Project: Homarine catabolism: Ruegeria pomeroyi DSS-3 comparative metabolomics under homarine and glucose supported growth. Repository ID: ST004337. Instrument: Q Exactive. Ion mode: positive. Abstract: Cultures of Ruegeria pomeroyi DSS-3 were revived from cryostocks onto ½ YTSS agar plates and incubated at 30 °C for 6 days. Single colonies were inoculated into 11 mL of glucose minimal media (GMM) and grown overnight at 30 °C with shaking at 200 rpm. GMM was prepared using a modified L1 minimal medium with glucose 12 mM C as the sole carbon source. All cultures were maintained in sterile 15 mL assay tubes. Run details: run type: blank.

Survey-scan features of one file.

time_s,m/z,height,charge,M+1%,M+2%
442,96.081,3.6e4,-,-,-
442,234.185,3.6e4,-,-,-
442,128.071,2.8e4,-,-,-
443,176.139,6.9e4,-,-,-
443,162.128,2.7e4,-,-,-
443,87.064,1.9e4,-,-,-
444,225.207,1.2e5,-,-,-
444,172.977,1.1e5,-,-,-
444,175.101,1.1e5,-,-,-
444,122.072,5.6e4,-,-,-
444,250.178,4.0e4,-,-,-
444,161.012,3.7e4,-,-,-
444,220.111,3.5e4,-,-,-
444,113.046,2.5e4,-,-,-
444,80.050,7.5e4,-,-,-
445,232.092,7.9e4,-,-,-
445,99.025,7.8e4,-,-,-
445,180.057,7.0e4,-,-,-
445,155.004,6.4e4,-,-,-
445,99.038,6.4e4,-,-,-
445,158.075,5.9e4,-,-,-
445,144.102,3.2e4,-,-,-
445,155.081,2.5e4,-,-,-
445,277.095,2.3e4,-,-,-
446,107.072,1.6e5,-,-,-
446,172.097,2.7e4,-,-,-
446,233.915,2.5e4,-,-,-
446,142.086,2.4e4,-,-,-
447,112.051,1.1e5,-,-,-
447,197.041,1.0e5,-,-,-
447,90.046,5.0e4,-,-,-
447,64.030,4.1e4,-,-,-
447,188.958,2.2e4,-,-,-
448,102.055,6.7e4,-,-,-
448,396.395,4.9e4,-,-,-
448,392.288,3.5e4,-,-,-
448,151.131,3.4e4,-,-,-
448,154.077,3.1e4,-,-,-
448,136.994,2.1e4,-,-,-
449,116.045,7.0e4,-,-,-
449,163.075,4.3e4,-,-,-
449,212.033,2.4e4,-,-,-
450,138.046,5.4e4,-,-,-
450,231.054,4.4e4,-,-,-
450,150.027,3.8e4,-,-,-
450,148.112,3.0e4,-,-,-
450,213.094,3.0e4,-,-,-
450,112.076,2.6e4,-,-,-
450,180.102,2.5e4,-,-,-
450,102.034,2.2e4,-,-,-
451,216.067,3.4e4,-,-,-
451,154.086,2.1e4,-,-,-
452,132.102,6.4e4,-,-,-
452,152.047,6.3e4,-,-,-
452,142.117,3.0e4,-,-,-
452,142.123,2.7e4,-,-,-
453,250.051,1.5e5,-,-,-
453,191.111,9.9e4,-,-,-
453,236.073,5.6e4,-,-,-
453,135.011,3.9e4,-,-,-
453,195.088,2.6e4,-,-,-
453,158.081,1.8e4,-,-,-
454,227.086,1.1e5,-,-,-
454,180.380,4.4e4,-,-,-
454,177.063,4.1e4,-,-,-
454,86.097,3.4e4,-,-,-
455,137.054,6.2e4,-,-,-
455,163.001,3.7e4,-,-,-
456,278.903,7.4e4,-,-,-
456,229.199,4.8e4,-,-,-
456,222.112,4.1e4,-,-,-
456,336.326,3.7e4,-,-,-
456,164.007,3.2e4,-,-,-
456,120.066,3.0e4,-,-,-
456,152.071,2.6e4,-,-,-
457,115.948,4.1e4,-,-,-
457,136.076,3.1e4,-,-,-
457,179.162,2.7e4,-,-,-
457,103.956,2.4e4,-,-,-
458,60.058,1.6e5,-,-,-
458,60.082,3.9e4,-,-,-
458,396.395,3.9e4,-,-,-
458,187.144,3.5e4,-,-,-
458,211.169,2.5e4,-,-,-
459,91.051,1.6e5,-,-,-
459,109.076,1.5e5,-,-,-
459,119.992,1.3e5,-,-,-
459,232.119,1.1e5,-,-,-
459,89.035,1.1e5,-,-,-
459,100.040,1.0e5,-,-,-
459,165.988,9.8e4,-,-,-
459,125.107,9.6e4,-,-,-
459,117.102,9.5e4,-,-,-
459,123.056,8.5e4,-,-,-
459,104.968,4.1e4,-,-,-
459,133.063,3.8e4,-,-,-
459,136.994,3.7e4,-,-,-
459,60.067,3.4e4,-,-,-
459,185.128,3.0e4,-,-,-
460,193.095,5.7e4,-,-,-
